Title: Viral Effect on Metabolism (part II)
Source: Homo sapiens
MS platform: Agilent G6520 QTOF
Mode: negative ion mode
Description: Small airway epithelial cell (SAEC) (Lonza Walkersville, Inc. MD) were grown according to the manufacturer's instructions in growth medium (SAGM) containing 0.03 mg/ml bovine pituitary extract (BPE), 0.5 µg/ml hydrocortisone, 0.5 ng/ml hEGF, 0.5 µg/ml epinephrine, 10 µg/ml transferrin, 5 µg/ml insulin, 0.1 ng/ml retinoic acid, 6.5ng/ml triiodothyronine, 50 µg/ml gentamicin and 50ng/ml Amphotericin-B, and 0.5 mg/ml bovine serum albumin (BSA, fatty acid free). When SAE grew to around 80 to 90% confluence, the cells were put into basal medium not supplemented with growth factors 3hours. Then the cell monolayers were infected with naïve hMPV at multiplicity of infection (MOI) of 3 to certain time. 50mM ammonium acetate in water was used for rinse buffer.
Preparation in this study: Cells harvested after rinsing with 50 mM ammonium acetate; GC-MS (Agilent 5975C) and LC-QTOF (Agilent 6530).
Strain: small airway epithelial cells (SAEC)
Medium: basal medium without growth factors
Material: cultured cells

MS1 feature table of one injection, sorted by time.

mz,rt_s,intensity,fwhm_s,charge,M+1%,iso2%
210.914,968,1.8e3,28,-,-,-
188.934,968,1.4e3,12,-,-,-
487.283,968,1.2e3,13,-,-,-
275.103,968,1.1e3,12,-,-,-
281.248,969,1.2e3,74,-,-,-
375.176,970,1.2e3,13,-,-,-
583.344,973,1.3e3,25,-,-,-
323.028,973,1.3e3,13,-,-,-
192.072,973,1.0e3,6,-,-,-
338.065,974,1.3e3,11,-,-,-
415.279,974,9.9e2,12,-,-,-
176.983,975,1.0e3,36,-,-,-
368.038,976,1.1e3,11,-,-,-
168.028,978,1.2e3,19,-,-,-
122.133,979,1.3e3,19,-,-,-
418.251,979,1.0e3,13,-,-,-
226.993,980,1.7e3,11,-,-,-
369.000,981,2.6e3,10,1,23,17
390.984,981,1.0e3,10,-,-,-
583.342,982,1.2e3,6,-,-,-
391.247,982,1.1e3,8,-,-,-
242.968,983,2.2e3,14,-,-,-
203.979,983,1.2e3,14,-,-,-
204.973,983,1.1e3,15,-,-,-
423.273,983,1.1e3,12,-,-,-
175.162,983,1.1e3,10,-,-,-
230.992,984,1.1e3,8,-,-,-
365.239,985,1.6e3,9,-,-,-
983.997,987,1.4e3,66,-,-,-
583.351,987,1.3e3,5,-,-,-
307.077,988,1.3e3,48,-,-,-
448.273,989,1.3e3,7,-,-,-
583.341,992,1.4e3,18,1,45,-
419.272,993,1.1e3,24,-,-,-
230.994,993,1.1e3,8,-,-,-
247.059,994,2.6e3,36,-,-,-
489.280,998,1.8e3,29,-,-,-
490.299,999,1.1e3,19,-,-,-
391.248,1000,1.5e3,16,-,-,-
156.947,1000,1.3e3,27,-,-,-
209.070,1001,1.6e3,32,-,-,-
463.290,1002,2.0e3,34,-,-,-
462.289,1002,1.0e3,60,-,-,-
249.020,1003,2.9e3,9,-,-,-
487.282,1004,1.3e3,32,1,52,-
78.958,1004,1.1e3,7,-,-,-
531.275,1005,1.2e3,7,-,-,-
130.993,1005,1.1e3,92,-,-,-
181.011,1007,2.0e3,7,-,-,-
418.249,1007,1.3e3,45,-,-,-
409.275,1008,1.0e3,6,-,-,-
531.271,1009,1.1e3,26,-,-,-
137.027,1009,1.0e3,8,-,-,-
317.059,1011,2.7e3,10,-,-,-
78.959,1011,1.3e3,21,-,-,-
304.170,1011,1.3e3,80,-,-,-
436.283,1011,1.0e3,22,-,-,-
671.081,1012,1.8e3,12,1,36,27
655.106,1012,1.6e3,11,-,-,-
339.036,1012,9.8e2,11,-,-,-
489.281,1013,2.0e3,9,-,-,-
132.998,1015,1.5e3,183,-,-,-
463.283,1016,1.7e3,7,-,-,-
275.106,1016,1.2e3,58,-,-,-
261.125,1016,1.0e3,9,-,-,-
194.940,1019,2.1e3,121,-,-,-
391.250,1019,1.5e3,29,-,-,-
202.053,1019,1.3e3,39,-,-,-
188.937,1020,1.5e3,70,-,-,-
419.267,1020,1.3e3,11,-,-,-
445.284,1020,1.0e3,26,-,-,-
285.045,1022,2.8e3,48,-,-,-
460.309,1022,1.1e3,48,-,-,-
271.081,1023,1.4e3,74,-,-,-
487.278,1023,1.3e3,21,-,-,-
409.278,1023,1.3e3,150,-,-,-
591.336,1024,1.4e3,16,-,-,-
186.994,1024,1.3e3,6,-,-,-
318.149,1024,1.1e3,25,-,-,-
176.931,1026,1.1e3,104,-,-,-
362.051,1027,1.5e3,11,-,-,-
235.181,1028,1.3e3,98,-,-,-
325.018,1029,1.0e3,26,-,-,-
194.906,1030,2.0e3,8,-,-,-
220.066,1030,1.2e3,65,-,-,-
192.903,1031,1.5e3,56,-,-,-
188.940,1031,1.4e3,13,-,-,-
415.277,1031,1.0e3,28,-,-,-
445.289,1034,1.1e3,15,-,-,-
475.301,1035,1.3e3,44,-,-,-
431.271,1035,1.1e3,54,-,-,-
261.072,1036,1.5e3,13,-,-,-
229.047,1036,1.5e3,11,-,-,-
423.281,1036,1.5e3,25,-,-,-
180.992,1036,1.3e3,11,-,-,-
269.043,1037,1.3e3,12,-,-,-
271.021,1037,1.2e3,23,-,-,-
255.026,1037,1.0e3,27,-,-,-
178.984,1037,9.8e2,18,-,-,-
205.053,1038,1.3e3,92,-,-,-
297.199,1038,1.2e3,6,-,-,-
328.056,1038,9.9e2,7,-,-,-
450.312,1039,1.9e3,91,-,-,-
275.101,1039,1.5e3,11,-,-,-
624.406,1039,1.3e3,328,-,-,-
347.211,1039,1.3e3,41,-,-,-
603.347,1039,1.1e3,25,-,-,-
487.283,1040,1.7e3,10,-,-,-
291.100,1040,1.1e3,33,-,-,-
303.084,1042,1.7e3,11,-,-,-
475.298,1042,1.4e3,45,-,-,-
271.024,1042,1.2e3,16,-,-,-
423.274,1045,1.6e3,51,-,-,-
304.169,1045,1.4e3,36,-,-,-
533.256,1045,1.0e3,110,-,-,-
463.282,1047,1.8e3,6,-,-,-
625.399,1047,1.2e3,152,-,-,-
176.980,1047,1.1e3,33,-,-,-
436.279,1047,1.0e3,8,-,-,-
202.054,1048,1.5e3,125,-,-,-
583.348,1049,1.5e3,62,-,-,-
180.994,1049,1.0e3,18,-,-,-
280.985,1049,1.0e3,22,-,-,-
326.056,1050,1.0e3,8,-,-,-
261.125,1051,1.0e3,27,-,-,-
156.950,1052,1.6e3,31,-,-,-
423.281,1052,1.4e3,12,-,-,-
565.326,1052,1.1e3,9,-,-,-
609.357,1053,1.3e3,18,-,-,-
134.972,1053,1.1e3,76,-,-,-
436.283,1053,9.9e2,9,-,-,-
211.063,1053,9.8e2,23,-,-,-
461.285,1054,1.9e3,10,-,-,-
196.994,1054,1.6e3,52,-,-,-
174.059,1055,2.0e3,130,-,-,-
255.023,1055,1.3e3,16,-,-,-
262.072,1056,1.0e3,10,-,-,-
489.277,1057,2.2e3,51,-,-,-
460.308,1058,1.1e3,77,-,-,-
409.280,1059,1.2e3,21,-,-,-
263.037,1060,1.7e3,145,-,-,-
514.300,1061,1.2e3,64,-,-,-
499.279,1061,1.0e3,17,-,-,-
271.020,1062,1.2e3,30,-,-,-
485.257,1062,1.0e3,22,-,-,-
233.924,1062,1.0e3,41,-,-,-
583.346,1063,1.4e3,10,-,-,-
608.383,1063,1.1e3,26,-,-,-
488.290,1063,9.8e2,23,-,-,-
312.983,1064,1.4e3,42,-,-,-
186.994,1064,1.4e3,21,-,-,-
275.105,1065,1.4e3,54,-,-,-
474.281,1066,1.3e3,58,-,-,-
325.019,1066,1.1e3,29,-,-,-
418.252,1068,1.1e3,47,-,-,-
98.952,1069,1.2e3,96,-,-,-
111.009,1070,2.0e3,11,-,-,-
197.166,1070,1.3e3,11,-,-,-
417.097,1070,1.1e3,7,-,-,-
234.994,1071,1.5e3,12,-,-,-
116.070,1071,1.3e3,23,-,-,-
134.036,1071,1.3e3,12,-,-,-
199.041,1071,9.9e2,10,-,-,-
463.289,1072,2.1e3,26,-,-,-
204.034,1072,2.0e3,12,-,-,-
179.029,1072,1.2e3,10,-,-,-
301.011,1073,1.2e3,12,-,-,-
196.036,1074,1.5e3,11,-,-,-
192.069,1074,1.3e3,127,-,-,-
60.994,1074,1.1e3,52,-,-,-
609.359,1075,1.3e3,10,-,-,-
406.247,1075,1.2e3,124,-,-,-
742.066,1076,2.7e3,11,1,25,-
609.349,1077,1.6e3,18,-,-,-
495.274,1077,9.9e2,21,-,-,-
445.284,1078,1.0e3,62,-,-,-
261.127,1078,9.9e2,39,-,-,-
622.989,1079,1.3e3,12,-,-,-
638.963,1080,1.8e3,11,-,-,-
272.002,1081,1.5e3,6,-,-,-
448.270,1082,1.6e3,197,-,-,-
300.001,1082,1.0e3,9,-,-,-
391.250,1083,1.8e3,185,-,-,-
583.340,1083,1.4e3,17,-,-,-
255.024,1083,1.2e3,55,-,-,-
515.277,1083,1.0e3,7,-,-,-
463.293,1084,2.1e3,5,-,-,-
375.180,1084,1.1e3,13,-,-,-
432.269,1085,1.5e3,9,-,-,-
514.299,1085,1.2e3,78,-,-,-
365.230,1086,1.9e3,96,-,-,-
477.329,1086,1.3e3,108,-,-,-
490.303,1086,1.1e3,7,-,-,-
205.053,1086,1.1e3,27,-,-,-
583.347,1087,1.5e3,32,-,-,-
474.286,1087,1.1e3,14,-,-,-
983.999,1088,2.3e3,12,-,-,-
281.248,1088,1.3e3,12,-,-,-
1041.042,1088,1.3e3,11,-,-,-
533.256,1088,1.0e3,44,-,-,-
206.966,1089,1.2e3,10,-,-,-
253.069,1091,1.5e3,43,-,-,-
489.280,1092,2.1e3,35,-,-,-
188.939,1092,1.9e3,61,-,-,-
129.019,1092,1.6e3,11,-,-,-
304.170,1092,1.3e3,124,-,-,-
271.023,1092,1.3e3,32,-,-,-
474.276,1092,1.1e3,9,-,-,-
592.326,1092,1.1e3,8,-,-,-
274.053,1092,1.0e3,37,-,-,-
591.335,1093,1.6e3,180,-,-,-
436.280,1093,1.0e3,23,-,-,-
404.232,1094,1.1e3,204,-,-,-
608.380,1094,1.1e3,16,-,-,-
463.288,1095,1.9e3,11,1,36,-
414.253,1095,1.4e3,29,-,-,-
475.293,1096,1.3e3,23,-,-,-
271.083,1096,1.1e3,12,-,-,-
706.994,1096,1.0e3,147,-,-,-
389.267,1096,1.0e3,86,-,-,-
116.998,1096,1.0e3,14,-,-,-
209.069,1097,1.7e3,85,-,-,-
423.276,1097,1.7e3,74,-,-,-
186.987,1097,1.3e3,20,-,-,-
375.179,1097,1.2e3,34,-,-,-
474.283,1100,1.1e3,7,-,-,-
515.283,1100,1.0e3,16,-,-,-
475.300,1101,1.5e3,21,-,-,-
359.200,1101,1.3e3,229,-,-,-
565.322,1101,1.2e3,64,-,-,-
274.054,1101,1.0e3,17,-,-,-
192.070,1102,1.1e3,10,-,-,-
487.280,1103,1.8e3,78,1,46,-
199.170,1103,1.0e3,107,-,-,-
477.329,1104,1.2e3,38,-,-,-
325.023,1104,1.1e3,9,-,-,-
210.915,1105,2.3e3,136,-,-,-
490.291,1107,1.0e3,7,-,-,-
174.059,1108,2.1e3,125,-,-,-
271.027,1108,1.4e3,28,-,-,-
474.285,1108,1.0e3,31,-,-,-
235.181,1109,1.2e3,117,-,-,-
195.036,1109,9.9e2,40,-,-,-
271.020,1110,1.2e3,10,-,-,-
205.053,1110,1.1e3,73,-,-,-
409.278,1111,1.4e3,49,-,-,-
134.971,1111,1.2e3,54,-,-,-
271.084,1111,1.2e3,6,-,-,-
415.277,1112,1.1e3,26,-,-,-
450.314,1113,2.2e3,91,-,-,-
418.250,1113,1.2e3,17,-,-,-
188.942,1115,1.2e3,10,-,-,-
230.991,1115,1.0e3,15,-,-,-
156.949,1116,2.0e3,76,-,-,-
233.924,1117,1.1e3,54,-,-,-
364.238,1118,2.2e3,233,-,-,-
489.276,1118,2.0e3,55,-,-,-
156.946,1118,1.9e3,16,-,-,-
186.986,1119,1.3e3,9,-,-,-
291.213,1119,1.1e3,11,-,-,-
301.234,1119,1.0e3,70,-,-,-
583.346,1121,1.4e3,22,-,-,-
275.105,1121,1.3e3,29,-,-,-
511.299,1121,1.0e3,8,-,-,-
176.981,1121,1.0e3,67,-,-,-
347.211,1124,1.3e3,106,-,-,-
409.280,1124,1.3e3,34,-,-,-
460.308,1124,1.1e3,33,-,-,-
485.960,1125,1.6e3,11,-,-,-
463.021,1125,1.2e3,11,-,-,-
440.040,1126,1.8e3,11,-,-,-
346.056,1126,1.7e3,12,-,-,-
503.996,1127,2.0e3,10,1,28,-
143.108,1127,1.3e3,146,-,-,-
463.289,1128,2.0e3,31,-,-,-
469.983,1128,1.4e3,13,-,-,-
419.275,1129,1.3e3,27,-,-,-
404.229,1130,1.0e3,13,-,-,-
432.265,1131,1.7e3,146,-,-,-
297.206,1131,1.3e3,8,-,-,-
253.068,1132,1.3e3,11,-,-,-
287.218,1132,1.0e3,9,-,-,-
255.022,1133,1.1e3,12,-,-,-
487.279,1135,1.4e3,45,-,-,-
499.275,1135,1.2e3,27,-,-,-
365.234,1136,1.7e3,25,-,-,-
418.251,1136,1.2e3,73,-,-,-
430.247,1136,1.2e3,81,-,-,-
156.950,1137,1.8e3,5,-,-,-
196.994,1137,1.7e3,137,-,-,-
375.178,1137,1.3e3,45,-,-,-
445.285,1138,1.1e3,31,-,-,-
291.215,1139,1.2e3,54,-,-,-
473.282,1140,2.8e3,323,-,-,-
490.291,1140,1.1e3,8,-,-,-
477.334,1141,1.4e3,30,-,-,-
463.289,1142,1.7e3,11,-,-,-
423.274,1142,1.7e3,16,-,-,-
511.285,1142,1.0e3,13,-,-,-
263.038,1143,1.4e3,30,-,-,-
475.299,1144,1.4e3,35,-,-,-
490.301,1144,1.1e3,10,-,-,-
253.216,1145,2.7e3,5,-,-,-
281.247,1145,2.4e3,5,-,-,-
241.217,1145,2.2e3,10,-,-,-
227.201,1145,2.1e3,28,-,-,-
269.247,1145,1.2e3,7,-,-,-
119.136,1145,1.2e3,48,-,-,-
198.956,1145,1.1e3,53,-,-,-
291.098,1145,1.0e3,18,-,-,-
691.971,1145,9.9e2,4,-,-,-
337.234,1146,2.4e3,9,-,-,-
271.026,1146,1.6e3,25,-,-,-
605.997,1146,1.3e3,211,-,-,-
415.280,1146,1.1e3,36,-,-,-
474.282,1146,9.8e2,31,-,-,-
209.069,1147,2.0e3,120,-,-,-
253.069,1148,1.8e3,59,-,-,-
61.989,1148,1.4e3,10,-,-,-
220.885,1148,1.0e3,10,-,-,-
197.036,1148,1.0e3,9,-,-,-
156.950,1149,2.3e3,6,-,-,-
477.328,1149,1.2e3,10,-,-,-
312.987,1149,1.1e3,29,-,-,-
301.237,1149,1.1e3,22,-,-,-
445.279,1150,1.0e3,5,-,-,-
463.283,1151,1.6e3,8,1,37,-
423.278,1151,1.5e3,15,-,-,-
186.982,1151,1.5e3,10,-,-,-
114.926,1153,1.4e3,105,-,-,-
625.399,1153,9.8e2,17,-,-,-
271.079,1154,1.1e3,7,-,-,-
195.037,1156,1.1e3,12,-,-,-
445.285,1156,9.9e2,18,-,-,-
216.051,1157,2.5e3,9,-,-,-
380.002,1158,1.8e3,12,-,-,-
364.026,1158,1.6e3,10,-,-,-
368.999,1159,2.7e3,12,-,-,-
172.062,1159,1.6e3,11,-,-,-
284.042,1159,1.0e3,9,-,-,-
234.923,1161,1.2e3,86,-,-,-
307.076,1161,1.1e3,28,-,-,-
376.944,1162,3.0e3,11,-,-,-
259.921,1162,1.0e3,91,-,-,-
270.880,1163,1.1e3,61,-,-,-
341.001,1163,1.0e3,8,-,-,-
197.035,1164,1.0e3,35,-,-,-
310.903,1165,1.3e3,16,-,-,-
241.012,1166,1.7e3,14,-,-,-
609.352,1167,1.6e3,131,-,-,-
463.289,1167,1.6e3,15,-,-,-
475.302,1167,1.3e3,17,-,-,-
463.284,1168,1.6e3,7,-,-,-
583.345,1168,1.4e3,33,-,-,-
318.261,1169,2.7e3,204,-,-,-
271.026,1169,1.5e3,32,-,-,-
409.279,1170,1.3e3,60,-,-,-
430.244,1172,9.9e2,21,-,-,-
133.000,1172,9.9e2,14,-,-,-
365.233,1173,1.8e3,41,-,-,-
463.997,1173,1.4e3,5,-,-,-
436.286,1173,9.8e2,32,-,-,-
291.215,1174,1.2e3,29,-,-,-
192.069,1174,1.2e3,99,-,-,-
274.053,1174,1.0e3,33,-,-,-
192.903,1175,1.7e3,144,-,-,-
347.214,1175,1.1e3,16,-,-,-
808.118,1176,2.9e3,11,1,32,-
263.038,1176,1.7e3,40,-,-,-
487.282,1176,1.4e3,29,-,-,-
403.553,1177,2.4e3,6,2,36,-
134.969,1177,1.2e3,9,-,-,-
417.269,1178,1.3e3,50,-,-,-
475.298,1178,1.3e3,40,-,-,-
276.222,1179,2.2e3,205,-,-,-
489.274,1179,1.7e3,8,-,-,-
261.126,1179,1.2e3,94,-,-,-
132.936,1180,2.5e3,319,-,-,-
489.279,1180,2.1e3,43,-,-,-
116.998,1180,1.2e3,6,-,-,-
463.283,1182,1.7e3,32,-,-,-
418.250,1182,1.1e3,33,-,-,-
608.383,1182,1.1e3,110,-,-,-
297.201,1183,1.5e3,167,-,-,-
445.288,1183,1.0e3,19,-,-,-
461.287,1184,2.0e3,76,-,-,-
271.081,1184,1.2e3,94,-,-,-
255.023,1184,1.1e3,57,-,-,-
335.902,1185,1.0e3,57,-,-,-
419.272,1186,1.2e3,26,-,-,-
312.986,1187,1.3e3,44,-,-,-
423.277,1188,1.7e3,39,-,-,-
474.283,1188,1.1e3,13,-,-,-
173.078,1188,1.0e3,156,-,-,-
193.054,1189,2.9e3,69,-,-,-
292.891,1189,2.7e3,90,-,-,-
134.972,1189,1.2e3,44,-,-,-
460.308,1189,1.0e3,26,-,-,-
375.179,1190,1.3e3,35,-,-,-
583.345,1190,1.2e3,21,-,-,-
